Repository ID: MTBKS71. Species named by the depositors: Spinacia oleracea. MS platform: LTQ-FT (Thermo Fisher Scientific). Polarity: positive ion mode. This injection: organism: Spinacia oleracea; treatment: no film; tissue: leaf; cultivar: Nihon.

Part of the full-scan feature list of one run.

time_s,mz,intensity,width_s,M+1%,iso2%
2254,552.867,9.2e3,28,-,-
2256,364.321,1.7e4,9,-,-
2258,615.405,2.2e4,17,42,-
2258,780.556,1.9e4,363,-,-
2258,426.262,1.5e4,11,-,-
2258,394.897,1.1e4,29,-,-
2258,552.849,1.1e4,17,-,-
2258,425.273,1.0e4,11,-,-
2260,552.855,1.2e4,15,-,-
2260,502.596,9.2e3,15,-,-
2262,691.066,1.5e4,11,-,-
2262,614.283,1.5e4,15,-,-
2262,789.788,1.3e4,15,-,-
2262,394.900,8.5e3,15,-,-
2262,460.714,8.3e3,24,-,-
2264,551.854,1.1e4,26,-,-
2265,350.117,2.6e4,13,19,-
2265,824.408,1.4e4,19,56,-
2267,309.998,1.6e4,23,-,-
2267,789.773,1.4e4,40,-,-
2267,394.892,1.1e4,34,-,-
2267,921.395,9.9e3,23,-,-
2267,963.297,8.1e3,22,-,-
2269,1105.711,8.1e3,11,-,-
2273,541.615,9.5e3,32,-,-
2275,381.036,1.3e4,54,-,-
2277,350.117,2.7e4,73,-,-
2277,460.704,8.9e3,17,-,-
2278,368.560,8.4e3,13,-,-
2282,238.138,3.0e4,6,-,-
2282,691.043,2.1e4,24,-,-
2282,158.762,1.6e4,6,-,-
2282,789.758,1.5e4,24,-,-
2282,1382.040,1.2e4,26,-,-
2282,394.884,1.1e4,22,-,-
2282,425.260,9.6e3,23,-,-
2282,238.141,8.2e3,10,-,-
2282,1084.555,8.2e3,11,91,-
2283,1218.759,1.2e4,11,75,-
2283,1048.054,9.6e3,11,147,-
